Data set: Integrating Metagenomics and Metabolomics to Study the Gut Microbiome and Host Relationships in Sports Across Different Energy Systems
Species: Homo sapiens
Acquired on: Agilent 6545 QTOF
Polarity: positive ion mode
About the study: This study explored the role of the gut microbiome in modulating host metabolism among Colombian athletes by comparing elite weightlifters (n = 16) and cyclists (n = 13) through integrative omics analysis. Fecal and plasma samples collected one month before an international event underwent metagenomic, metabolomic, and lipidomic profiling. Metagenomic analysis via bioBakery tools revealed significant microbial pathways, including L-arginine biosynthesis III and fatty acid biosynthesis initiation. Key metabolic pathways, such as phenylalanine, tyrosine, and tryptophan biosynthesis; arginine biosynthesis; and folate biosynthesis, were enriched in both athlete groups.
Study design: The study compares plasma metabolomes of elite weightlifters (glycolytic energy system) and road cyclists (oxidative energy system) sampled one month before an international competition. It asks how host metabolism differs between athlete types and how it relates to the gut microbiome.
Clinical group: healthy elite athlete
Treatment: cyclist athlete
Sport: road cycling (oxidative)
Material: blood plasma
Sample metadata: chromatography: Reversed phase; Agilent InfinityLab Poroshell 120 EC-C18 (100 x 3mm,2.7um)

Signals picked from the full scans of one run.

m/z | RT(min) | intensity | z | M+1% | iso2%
643.187 | 11.43 | 1.2e3 | - | - | -
132.102 | 11.43 | 1.1e3 | - | - | -
568.338 | 11.45 | 1.6e3 | - | - | -
105.033 | 11.46 | 1.5e3 | - | - | -
105.070 | 11.46 | 1.4e3 | - | - | -
279.094 | 11.46 | 1.1e3 | - | - | -
339.346 | 11.48 | 1.8e3 | - | - | -
93.956 | 11.48 | 1.4e3 | - | - | -
413.305 | 11.48 | 1.3e3 | - | - | -
72.946 | 11.50 | 1.3e3 | - | - | -
107.086 | 11.50 | 1.3e3 | - | - | -
149.060 | 11.50 | 1.2e3 | - | - | -
209.154 | 11.51 | 2.2e3 | - | - | -
179.143 | 11.51 | 2.1e3 | - | - | -
112.100 | 11.51 | 1.2e3 | - | - | -
68.983 | 11.51 | 1.1e3 | - | - | -
239.165 | 11.53 | 2.4e3 | - | - | -
344.317 | 11.53 | 1.4e3 | - | - | -
121.072 | 11.53 | 1.3e3 | - | - | -
339.289 | 11.53 | 1.2e3 | - | - | -
135.082 | 11.53 | 1.0e3 | - | - | -
211.133 | 11.56 | 6.0e3 | - | - | -
288.254 | 11.56 | 1.4e3 | - | - | -
314.278 | 11.58 | 2.7e3 | - | - | -
109.101 | 11.58 | 1.9e3 | - | - | -
158.155 | 11.58 | 1.7e3 | - | - | -
155.070 | 11.58 | 1.2e3 | - | - | -
121.101 | 11.58 | 1.2e3 | - | - | -
87.936 | 11.58 | 1.1e3 | - | - | -
338.342 | 11.60 | 4.1e3 | - | - | -
282.278 | 11.60 | 2.3e3 | - | - | -
191.085 | 11.60 | 1.6e3 | - | - | -
135.117 | 11.60 | 1.1e3 | - | - | -
504.309 | 11.61 | 5.0e3 | - | - | -
149.023 | 11.61 | 4.9e3 | - | - | -
135.044 | 11.61 | 3.8e3 | - | - | -
93.984 | 11.61 | 1.1e3 | - | - | -
193.122 | 11.63 | 1.8e3 | - | - | -
123.117 | 11.63 | 1.1e3 | - | - | -
782.955 | 11.65 | 2.4e3 | 2 | 77 | -
600.264 | 11.65 | 1.9e3 | - | - | -
799.942 | 11.65 | 1.1e3 | - | - | -
1037.643 | 11.65 | 1.1e3 | - | - | -
754.990 | 11.66 | 5.8e3 | 2 | 97 | -
1010.644 | 11.66 | 5.4e3 | 2 | 109 | -
508.322 | 11.66 | 5.3e3 | 2 | 42 | -
841.343 | 11.66 | 4.7e3 | 1 | 59 | -
1091.598 | 11.66 | 4.5e3 | 1 | 56 | 51
613.419 | 11.66 | 3.8e3 | - | - | -
552.261 | 11.66 | 3.7e3 | 1 | 47 | 57
166.063 | 11.66 | 3.6e3 | - | - | -
312.029 | 11.66 | 3.2e3 | - | - | -
897.690 | 11.66 | 2.4e3 | - | - | -
1022.636 | 11.66 | 1.5e3 | - | - | -
352.186 | 11.66 | 1.4e3 | - | - | -
551.261 | 11.66 | 1.4e3 | - | - | -
798.423 | 11.66 | 1.4e3 | - | - | -
762.979 | 11.68 | 6.8e3 | 2 | 72 | -
1014.156 | 11.68 | 4.7e3 | - | - | -
1044.139 | 11.68 | 4.0e3 | 1 | 61 | 32
570.356 | 11.68 | 3.7e3 | - | - | -
314.030 | 11.68 | 3.4e3 | - | - | -
1065.683 | 11.68 | 3.4e3 | 1 | 35 | -
591.263 | 11.68 | 3.3e3 | 1 | 42 | 46
567.262 | 11.68 | 2.8e3 | - | - | -
550.259 | 11.68 | 2.4e3 | - | - | -
1043.137 | 11.68 | 2.1e3 | - | - | -
267.647 | 11.68 | 2.0e3 | - | - | -
240.100 | 11.68 | 1.9e3 | - | - | -
796.971 | 11.68 | 1.3e3 | - | - | -
1054.122 | 11.68 | 1.1e3 | - | - | -
475.222 | 11.68 | 1.1e3 | - | - | -
1035.638 | 11.69 | 6.1e3 | 1 | 55 | -
1074.596 | 11.69 | 4.6e3 | 1 | 67 | 35
765.983 | 11.69 | 2.9e3 | 2 | 70 | -
564.315 | 11.69 | 2.7e3 | 1 | 48 | -
1063.669 | 11.69 | 2.6e3 | 1 | 79 | -
450.358 | 11.69 | 2.6e3 | - | - | -
1029.119 | 11.69 | 2.2e3 | - | - | -
1027.662 | 11.69 | 2.0e3 | 2 | 160 | -
1042.590 | 11.69 | 1.9e3 | 1 | 54 | -
1083.620 | 11.69 | 1.5e3 | - | - | -
1046.637 | 11.69 | 1.4e3 | - | - | -
534.791 | 11.69 | 1.3e3 | - | - | -
522.299 | 11.69 | 1.1e3 | - | - | -
823.329 | 11.69 | 1.1e3 | - | - | -
508.339 | 11.71 | 5.8e3 | 1 | 28 | -
568.338 | 11.71 | 3.9e3 | 1 | 34 | -
598.266 | 11.71 | 3.9e3 | - | - | -
1017.684 | 11.71 | 3.8e3 | - | - | -
536.297 | 11.71 | 3.8e3 | - | - | -
580.293 | 11.71 | 3.1e3 | 1 | 44 | -
599.266 | 11.71 | 2.7e3 | - | - | -
781.454 | 11.71 | 2.2e3 | 2 | 94 | -
566.305 | 11.71 | 2.1e3 | - | - | -
614.422 | 11.71 | 1.9e3 | - | - | -
781.494 | 11.71 | 1.8e3 | - | - | -
830.499 | 11.71 | 1.7e3 | - | - | -
863.324 | 11.71 | 1.4e3 | - | - | -
783.336 | 11.71 | 1.1e3 | - | - | -
1055.643 | 11.71 | 1.0e3 | - | - | -
339.290 | 11.73 | 6.5e3 | - | - | -
585.229 | 11.73 | 6.4e3 | 1 | 28 | 34
663.245 | 11.73 | 4.7e3 | - | - | -
606.297 | 11.73 | 3.6e3 | 1 | 30 | -
579.262 | 11.73 | 3.2e3 | 1 | 27 | -
805.319 | 11.73 | 2.1e3 | - | - | -
616.287 | 11.73 | 2.0e3 | - | - | -
519.811 | 11.73 | 1.1e3 | - | - | -
634.292 | 11.74 | 4.7e3 | 1 | 36 | -
618.247 | 11.74 | 3.6e3 | - | - | -
653.217 | 11.74 | 3.2e3 | - | - | -
643.188 | 11.74 | 3.2e3 | - | - | -
341.270 | 11.74 | 2.5e3 | - | - | -
601.248 | 11.74 | 2.2e3 | - | - | -
601.265 | 11.74 | 1.4e3 | - | - | -
369.352 | 11.74 | 1.3e3 | - | - | -
230.248 | 11.74 | 1.3e3 | - | - | -
75.973 | 11.74 | 1.1e3 | - | - | -
302.020 | 11.76 | 2.8e3 | - | - | -
786.654 | 11.76 | 1.8e3 | - | - | -
257.192 | 11.76 | 1.4e3 | - | - | -
645.186 | 11.76 | 1.3e3 | - | - | -
750.548 | 11.76 | 1.2e3 | - | - | -
112.100 | 11.76 | 1.1e3 | - | - | -
704.517 | 11.78 | 2.2e3 | - | - | -
748.543 | 11.78 | 1.8e3 | - | - | -
424.342 | 11.78 | 1.1e3 | - | - | -
121.101 | 11.78 | 1.1e3 | - | - | -
133.086 | 11.78 | 1.1e3 | - | - | -
528.309 | 11.79 | 5.8e3 | - | - | -
564.324 | 11.79 | 3.1e3 | - | - | -
504.345 | 11.79 | 2.7e3 | 1 | 47 | -
689.264 | 11.79 | 1.9e3 | - | - | -
286.310 | 11.79 | 1.9e3 | - | - | -
604.270 | 11.79 | 1.6e3 | - | - | -
679.229 | 11.79 | 1.2e3 | - | - | -
645.266 | 11.79 | 1.2e3 | - | - | -
743.574 | 11.79 | 1.2e3 | - | - | -
568.428 | 11.79 | 1.2e3 | - | - | -
621.274 | 11.81 | 5.6e3 | 1 | 27 | -
240.269 | 11.81 | 3.6e3 | 1 | 24 | -
611.244 | 11.81 | 3.5e3 | 1 | 49 | 47
185.077 | 11.81 | 3.1e3 | - | - | -
660.490 | 11.81 | 2.1e3 | 1 | 43 | -
660.307 | 11.81 | 2.0e3 | - | - | -
534.355 | 11.81 | 1.5e3 | - | - | -
632.314 | 11.81 | 1.4e3 | - | - | -
118.943 | 11.81 | 1.1e3 | - | - | -
881.486 | 11.81 | 1.1e3 | - | - | -
616.463 | 11.83 | 2.3e3 | 1 | 40 | -
221.118 | 11.83 | 1.5e3 | - | - | -
106.086 | 11.83 | 1.1e3 | - | - | -
316.286 | 11.84 | 1.7e3 | - | - | -
195.122 | 11.84 | 1.3e3 | - | - | -
118.107 | 11.84 | 1.0e3 | - | - | -
572.438 | 11.86 | 2.9e3 | 1 | 30 | -
592.338 | 11.86 | 2.1e3 | - | - | -
279.232 | 11.86 | 1.4e3 | - | - | -
93.956 | 11.86 | 1.4e3 | - | - | -
140.068 | 11.86 | 1.1e3 | - | - | -
161.097 | 11.88 | 3.8e3 | - | - | -
484.385 | 11.88 | 3.5e3 | 1 | 29 | -
528.412 | 11.88 | 3.3e3 | 1 | 44 | -
333.147 | 11.88 | 2.3e3 | - | - | -
98.951 | 11.88 | 1.5e3 | - | - | -
165.054 | 11.88 | 1.2e3 | - | - | -
581.309 | 11.89 | 5.1e3 | 1 | 27 | -
335.280 | 11.89 | 1.9e3 | - | - | -
440.359 | 11.89 | 1.9e3 | - | - | -
379.307 | 11.89 | 1.5e3 | - | - | -
298.380 | 11.89 | 1.3e3 | - | - | -
107.085 | 11.89 | 1.2e3 | - | - | -
396.331 | 11.89 | 1.2e3 | - | - | -
107.049 | 11.91 | 3.4e3 | - | - | -
283.264 | 11.91 | 1.3e3 | - | - | -
372.348 | 11.93 | 3.9e3 | 1 | 33 | -
149.023 | 11.94 | 5.5e3 | - | - | -
540.367 | 11.94 | 4.9e3 | 1 | 35 | -
600.432 | 11.94 | 1.6e3 | - | - | -
688.485 | 11.94 | 1.3e3 | - | - | -
219.175 | 11.96 | 3.1e3 | - | - | -
440.313 | 11.96 | 2.4e3 | - | - | -
447.347 | 11.96 | 1.9e3 | 1 | 37 | -
429.377 | 11.96 | 1.8e3 | - | - | -
502.290 | 11.98 | 3.3e3 | - | - | -
462.298 | 11.98 | 2.1e3 | - | - | -
536.228 | 11.98 | 1.6e3 | - | - | -
532.339 | 11.98 | 1.3e3 | - | - | -
149.060 | 11.98 | 1.1e3 | - | - | -
547.160 | 11.99 | 1.7e3 | - | - | -
644.459 | 11.99 | 1.3e3 | - | - | -
101.949 | 11.99 | 1.3e3 | - | - | -
904.475 | 11.99 | 1.2e3 | - | - | -
884.500 | 11.99 | 1.1e3 | - | - | -
207.174 | 12.01 | 1.6e3 | - | - | -
367.286 | 12.01 | 1.4e3 | - | - | -
660.236 | 12.03 | 1.7e3 | - | - | -
556.406 | 12.03 | 1.1e3 | - | - | -
572.372 | 12.04 | 4.5e3 | - | - | -
1027.669 | 12.04 | 3.1e3 | 1 | 39 | -
632.312 | 12.04 | 2.6e3 | - | - | -
831.334 | 12.04 | 2.2e3 | - | - | -
612.249 | 12.04 | 2.0e3 | - | - | -
559.802 | 12.04 | 2.0e3 | - | - | -
775.014 | 12.04 | 1.9e3 | - | - | -
613.242 | 12.04 | 1.6e3 | - | - | -
787.661 | 12.04 | 1.4e3 | 1 | 48 | -
614.250 | 12.04 | 1.4e3 | - | - | -
690.262 | 12.04 | 1.4e3 | - | - | -
545.827 | 12.04 | 1.3e3 | - | - | -
548.813 | 12.06 | 6.4e3 | 2 | 88 | -
550.316 | 12.06 | 6.2e3 | 2 | 74 | -
485.264 | 12.06 | 6.0e3 | 1 | 22 | -
1087.669 | 12.06 | 5.4e3 | 1 | 63 | -
578.276 | 12.06 | 5.2e3 | 1 | 50 | 43
809.489 | 12.06 | 4.9e3 | 1 | 66 | -
867.359 | 12.06 | 4.6e3 | 1 | 40 | -
125.000 | 12.06 | 4.2e3 | - | - | -
541.328 | 12.06 | 4.0e3 | 2 | 68 | -
590.331 | 12.06 | 3.6e3 | 1 | 38 | 57
258.110 | 12.06 | 3.4e3 | - | - | -
805.009 | 12.06 | 3.4e3 | 1 | 41 | -
794.516 | 12.06 | 3.2e3 | - | - | -
576.275 | 12.06 | 3.2e3 | 1 | 57 | -
639.435 | 12.06 | 3.2e3 | - | - | -
617.279 | 12.06 | 3.0e3 | 1 | 46 | 31
533.341 | 12.06 | 2.9e3 | - | - | -
1025.690 | 12.06 | 2.8e3 | 1 | 58 | -
605.277 | 12.06 | 2.8e3 | - | - | -
1017.689 | 12.06 | 2.6e3 | - | - | -
802.501 | 12.06 | 2.4e3 | - | - | -
1056.619 | 12.06 | 1.7e3 | - | - | -
889.339 | 12.06 | 1.5e3 | - | - | -
761.641 | 12.06 | 1.5e3 | - | - | -
613.247 | 12.06 | 1.5e3 | - | - | -
314.030 | 12.06 | 1.4e3 | - | - | -
612.323 | 12.06 | 1.4e3 | - | - | -
925.618 | 12.06 | 1.4e3 | - | - | -
593.278 | 12.06 | 1.3e3 | - | - | -
616.247 | 12.06 | 1.0e3 | - | - | -
644.263 | 12.07 | 3.8e3 | 1 | 45 | 28
759.628 | 12.07 | 3.2e3 | - | - | -
534.337 | 12.07 | 3.0e3 | 2 | 55 | -
624.282 | 12.07 | 2.8e3 | - | - | -
606.308 | 12.07 | 2.7e3 | - | - | -
240.100 | 12.07 | 2.3e3 | - | - | -
604.270 | 12.07 | 2.0e3 | - | - | -
785.644 | 12.07 | 1.7e3 | - | - | -
809.351 | 12.07 | 1.6e3 | - | - | -
581.277 | 12.07 | 1.4e3 | - | - | -
783.694 | 12.07 | 1.1e3 | - | - | -
773.589 | 12.07 | 1.1e3 | - | - | -
611.244 | 12.09 | 4.6e3 | - | - | -
660.307 | 12.09 | 3.4e3 | 1 | 44 | -
627.262 | 12.09 | 2.3e3 | - | - | -
669.204 | 12.09 | 2.1e3 | - | - | -
642.302 | 12.09 | 2.0e3 | - | - | -
809.648 | 12.09 | 1.5e3 | - | - | -
227.201 | 12.09 | 1.4e3 | - | - | -
105.033 | 12.11 | 5.0e3 | - | - | -
689.261 | 12.11 | 2.7e3 | - | - | -
679.232 | 12.11 | 2.2e3 | 1 | 47 | -
417.337 | 12.11 | 2.1e3 | - | - | -
277.180 | 12.11 | 2.0e3 | - | - | -
55.935 | 12.12 | 2.3e3 | - | - | -
81.938 | 12.12 | 1.8e3 | - | - | -
262.144 | 12.12 | 1.2e3 | - | - | -
414.358 | 12.14 | 2.1e3 | - | - | -
95.085 | 12.14 | 1.5e3 | - | - | -
107.085 | 12.14 | 1.2e3 | - | - | -
530.324 | 12.17 | 3.1e3 | - | - | -
119.086 | 12.17 | 2.2e3 | - | - | -
163.075 | 12.19 | 6.1e3 | - | - | -
199.073 | 12.19 | 1.6e3 | - | - | -
796.583 | 12.19 | 1.4e3 | - | - | -
548.372 | 12.21 | 5.8e3 | - | - | -
299.163 | 12.21 | 4.4e3 | - | - | -
445.295 | 12.21 | 3.6e3 | - | - | -
421.234 | 12.21 | 3.5e3 | - | - | -
365.136 | 12.21 | 3.1e3 | - | - | -
133.101 | 12.22 | 1.1e3 | - | - | -
271.264 | 12.24 | 2.5e3 | - | - | -
117.935 | 12.24 | 1.7e3 | - | - | -
532.338 | 12.26 | 6.1e3 | - | - | -
594.355 | 12.26 | 1.8e3 | - | - | -
548.313 | 12.26 | 1.4e3 | - | - | -
416.373 | 12.27 | 2.1e3 | - | - | -
89.940 | 12.27 | 1.8e3 | - | - | -
780.590 | 12.27 | 1.7e3 | 1 | 39 | -
534.290 | 12.29 | 1.1e3 | - | - | -
763.596 | 12.29 | 1.1e3 | - | - | -
539.247 | 12.29 | 1.1e3 | - | - | -
71.940 | 12.31 | 2.5e3 | - | - | -
67.998 | 12.31 | 1.7e3 | - | - | -
358.369 | 12.32 | 3.2e3 | 1 | 32 | -
458.348 | 12.32 | 1.6e3 | - | - | -
219.175 | 12.32 | 1.5e3 | - | - | -
118.943 | 12.32 | 1.5e3 | - | - | -
395.277 | 12.34 | 1.2e3 | - | - | -
140.069 | 12.34 | 1.1e3 | - | - | -
385.381 | 12.36 | 1.7e3 | - | - | -
281.173 | 12.37 | 4.6e3 | - | - | -
544.389 | 12.37 | 3.4e3 | 2 | 43 | -
83.049 | 12.37 | 3.3e3 | - | - | -
369.385 | 12.37 | 3.3e3 | 1 | 40 | -
440.412 | 12.37 | 2.3e3 | - | - | -
323.164 | 12.37 | 2.0e3 | - | - | -
111.044 | 12.39 | 6.1e3 | - | - | -
464.315 | 12.39 | 5.7e3 | - | - | -
129.055 | 12.39 | 2.2e3 | - | - | -
55.054 | 12.39 | 1.9e3 | - | - | -
122.054 | 12.39 | 1.6e3 | - | - | -
522.399 | 12.39 | 1.5e3 | - | - | -
185.118 | 12.39 | 1.4e3 | - | - | -
326.412 | 12.40 | 7.0e3 | - | - | -
787.664 | 12.40 | 1.9e3 | - | - | -
104.107 | 12.42 | 6.5e3 | - | - | -
530.359 | 12.42 | 3.7e3 | 1 | 31 | -
522.877 | 12.42 | 1.9e3 | - | - | -
798.526 | 12.42 | 1.5e3 | - | - | -
281.248 | 12.42 | 1.3e3 | - | - | -
121.072 | 12.42 | 1.3e3 | - | - | -
822.538 | 12.42 | 1.1e3 | - | - | -
491.849 | 12.44 | 2.1e3 | 2 | 77 | -
548.313 | 12.44 | 1.8e3 | - | - | -
599.245 | 12.44 | 1.7e3 | - | - | -
298.366 | 12.44 | 1.6e3 | - | - | -
632.263 | 12.44 | 1.6e3 | - | - | -
771.608 | 12.44 | 1.1e3 | - | - | -
500.362 | 12.45 | 4.9e3 | 2 | 65 | -
281.051 | 12.45 | 3.3e3 | - | - | -
570.353 | 12.45 | 3.0e3 | - | - | -
609.274 | 12.45 | 1.1e3 | - | - | -
506.361 | 12.47 | 6.6e3 | 1 | 22 | -
478.346 | 12.47 | 5.6e3 | 2 | 51 | -
469.835 | 12.47 | 3.8e3 | 2 | 39 | -
259.112 | 12.47 | 2.7e3 | - | - | -
572.452 | 12.47 | 1.8e3 | - | - | -
222.113 | 12.47 | 1.3e3 | - | - | -
118.098 | 12.47 | 1.1e3 | - | - | -
271.319 | 12.49 | 2.5e3 | - | - | -
111.117 | 12.49 | 1.3e3 | - | - | -
102.947 | 12.49 | 1.2e3 | - | - | -
549.416 | 12.49 | 1.1e3 | - | - | -
93.070 | 12.49 | 1.1e3 | - | - | -
883.500 | 12.49 | 1.1e3 | - | - | -
447.822 | 12.50 | 5.4e3 | 2 | 51 | -
456.335 | 12.50 | 4.1e3 | 2 | 53 | -
894.636 | 12.50 | 2.1e3 | 1 | 56 | -
807.572 | 12.50 | 2.0e3 | - | - | -
465.173 | 12.50 | 1.3e3 | - | - | -
341.267 | 12.52 | 3.1e3 | - | - | -
273.185 | 12.54 | 3.7e3 | - | - | -
850.611 | 12.54 | 3.7e3 | 1 | 61 | -
319.284 | 12.54 | 3.4e3 | - | - | -
443.205 | 12.54 | 3.4e3 | - | - | -
425.809 | 12.54 | 3.3e3 | 2 | 54 | -
459.181 | 12.54 | 2.8e3 | - | - | -
434.322 | 12.54 | 2.2e3 | - | - | -
809.646 | 12.54 | 1.7e3 | - | - | -
634.455 | 12.54 | 1.4e3 | - | - | -
766.533 | 12.54 | 1.3e3 | - | - | -
341.286 | 12.54 | 1.1e3 | - | - | -
371.101 | 12.55 | 7.1e3 | 1 | 38 | -
281.051 | 12.55 | 6.9e3 | - | - | -
149.045 | 12.55 | 6.3e3 | - | - | -
297.083 | 12.55 | 5.9e3 | - | - | -
411.095 | 12.55 | 3.3e3 | - | - | -
421.224 | 12.55 | 3.1e3 | - | - | -
207.033 | 12.55 | 2.4e3 | - | - | -
298.083 | 12.55 | 2.3e3 | - | - | -
226.043 | 12.55 | 2.3e3 | - | - | -
151.025 | 12.55 | 1.7e3 | - | - | -
546.399 | 12.55 | 1.2e3 | - | - | -
480.335 | 12.55 | 1.2e3 | - | - | -
371.163 | 12.55 | 1.1e3 | - | - | -
324.364 | 12.57 | 3.8e3 | - | - | -
149.059 | 12.57 | 2.1e3 | - | - | -
115.964 | 12.57 | 1.4e3 | - | - | -
327.197 | 12.57 | 1.4e3 | - | - | -
95.952 | 12.57 | 1.1e3 | - | - | -
904.487 | 12.59 | 1.4e3 | - | - | -
590.382 | 12.62 | 7.0e3 | 1 | 42 | -
93.034 | 12.62 | 6.8e3 | - | - | -
548.372 | 12.62 | 5.6e3 | - | - | -
157.013 | 12.62 | 2.5e3 | - | - | -
399.179 | 12.62 | 2.4e3 | - | - | -
68.998 | 12.62 | 2.2e3 | - | - | -
150.050 | 12.62 | 1.8e3 | - | - | -
788.560 | 12.62 | 1.3e3 | 1 | 73 | -
813.684 | 12.64 | 7.1e3 | 1 | 30 | 24
729.591 | 12.64 | 6.7e3 | 1 | 49 | -
705.591 | 12.64 | 6.6e3 | 1 | 54 | -
360.363 | 12.64 | 6.3e3 | 1 | 20 | -
139.002 | 12.64 | 6.0e3 | - | - | -
811.670 | 12.64 | 5.9e3 | 1 | 77 | -
306.091 | 12.64 | 5.9e3 | - | - | -
772.586 | 12.64 | 5.7e3 | 1 | 52 | -
718.573 | 12.64 | 5.2e3 | 1 | 70 | -
